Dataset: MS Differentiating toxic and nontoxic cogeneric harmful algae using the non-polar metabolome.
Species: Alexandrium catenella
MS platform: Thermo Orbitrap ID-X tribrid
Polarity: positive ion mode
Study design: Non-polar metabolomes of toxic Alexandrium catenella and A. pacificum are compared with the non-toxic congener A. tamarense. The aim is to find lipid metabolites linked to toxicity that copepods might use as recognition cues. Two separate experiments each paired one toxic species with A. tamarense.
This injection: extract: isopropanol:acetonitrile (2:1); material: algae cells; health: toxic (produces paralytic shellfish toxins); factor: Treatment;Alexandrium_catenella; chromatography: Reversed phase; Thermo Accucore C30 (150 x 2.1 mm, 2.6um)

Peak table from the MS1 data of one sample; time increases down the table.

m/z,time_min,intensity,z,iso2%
990.534,4.15,4.0e5,1,-
838.571,4.16,1.3e6,1,16
949.568,4.16,7.6e5,1,24
824.608,4.16,6.7e5,1,-
800.528,4.17,1.8e6,1,11
778.547,4.17,9.5e5,1,-
814.619,4.17,7.3e5,1,11
891.563,4.17,4.7e5,1,-
936.621,4.17,3.8e5,1,-
712.584,4.18,2.0e6,1,-
667.526,4.18,7.2e5,1,-
864.586,4.18,5.7e5,1,23
684.552,4.18,5.7e5,1,-
689.508,4.20,2.9e6,1,9
958.677,4.20,1.4e6,1,29
790.539,4.20,1.3e6,1,14
930.645,4.20,1.2e6,1,21
1000.724,4.20,1.2e6,1,28
425.447,4.21,2.3e6,1,-
1014.739,4.21,7.7e5,1,27
820.594,4.21,6.0e5,1,-
935.601,4.21,5.1e5,1,25
788.565,4.22,1.2e6,1,12
512.551,4.22,1.1e6,1,-
764.544,4.22,1.1e6,1,11
526.567,4.22,7.4e5,1,-
934.646,4.22,4.3e5,1,-
748.572,4.22,3.9e5,1,15
1134.839,4.22,3.8e5,1,28
630.509,4.24,4.5e5,1,-
802.619,4.26,1.1e6,1,13
714.588,4.26,7.9e5,1,12
632.525,4.26,5.7e5,1,15
518.478,4.26,4.4e5,1,-
604.494,4.27,2.9e6,1,9
1094.844,4.27,2.2e6,1,25
609.449,4.27,1.3e6,1,9
784.630,4.27,9.1e5,1,13
685.480,4.28,3.8e6,1,12
708.556,4.28,3.3e6,1,13
775.533,4.29,2.4e6,1,13
798.609,4.29,4.7e5,1,-
707.536,4.29,4.7e5,1,-
436.342,4.30,1.5e6,-,-
768.635,4.30,6.8e5,1,15
554.478,4.30,5.7e5,1,-
690.507,4.30,4.5e5,-,-
602.514,4.31,1.4e6,1,10
1260.767,4.31,1.0e6,1,27
810.573,4.31,7.2e5,1,16
970.682,4.31,5.4e5,1,24
413.266,4.33,6.3e5,-,-
624.496,4.33,5.3e5,1,-
584.504,4.33,5.2e5,1,-
668.619,4.34,6.3e5,1,11
841.577,4.37,3.7e5,2,-
478.389,4.39,1.6e6,1,-
757.552,4.39,1.4e6,1,-
751.470,4.39,1.1e6,1,17
1448.003,4.39,9.4e5,1,53
492.405,4.39,8.3e5,1,-
879.563,4.39,7.4e5,1,18
935.553,4.39,7.2e5,1,23
713.514,4.39,7.1e5,-,-
416.373,4.39,6.5e5,-,-
800.588,4.39,6.2e5,1,17
405.213,4.39,5.3e5,-,-
814.635,4.39,5.0e5,1,-
803.484,4.39,4.9e5,1,20
800.619,4.39,3.9e5,1,16
706.541,4.39,3.6e5,1,-
385.274,4.40,5.5e5,1,-
894.682,4.40,4.7e5,1,-
792.590,4.41,9.2e5,1,12
1297.955,4.41,7.1e5,1,38
545.456,4.41,3.7e5,-,-
592.650,4.42,1.1e6,1,10
932.661,4.42,4.6e5,1,-
1325.003,4.42,4.5e5,1,53
960.692,4.42,4.5e5,1,-
563.467,4.43,7.6e5,-,-
677.619,4.43,5.1e5,1,-
1002.739,4.43,4.4e5,1,34
691.635,4.43,3.5e5,1,-
608.525,4.44,1.0e6,1,13
635.572,4.44,7.9e5,1,12
545.457,4.44,5.6e5,-,-
437.345,4.44,4.9e5,-,-
569.435,4.45,1.3e6,1,10
656.540,4.45,4.7e5,1,-
540.535,4.45,4.0e5,1,-
1147.909,4.45,9.6e5,1,30
1180.021,4.45,5.7e5,1,34
494.566,4.45,4.6e5,1,-
1106.823,4.45,3.7e5,1,40
1174.956,4.46,5.7e5,1,31
786.573,4.46,3.5e5,1,-
577.519,4.47,1.5e6,1,11
749.533,4.47,1.2e6,1,13
788.589,4.47,9.8e5,1,-
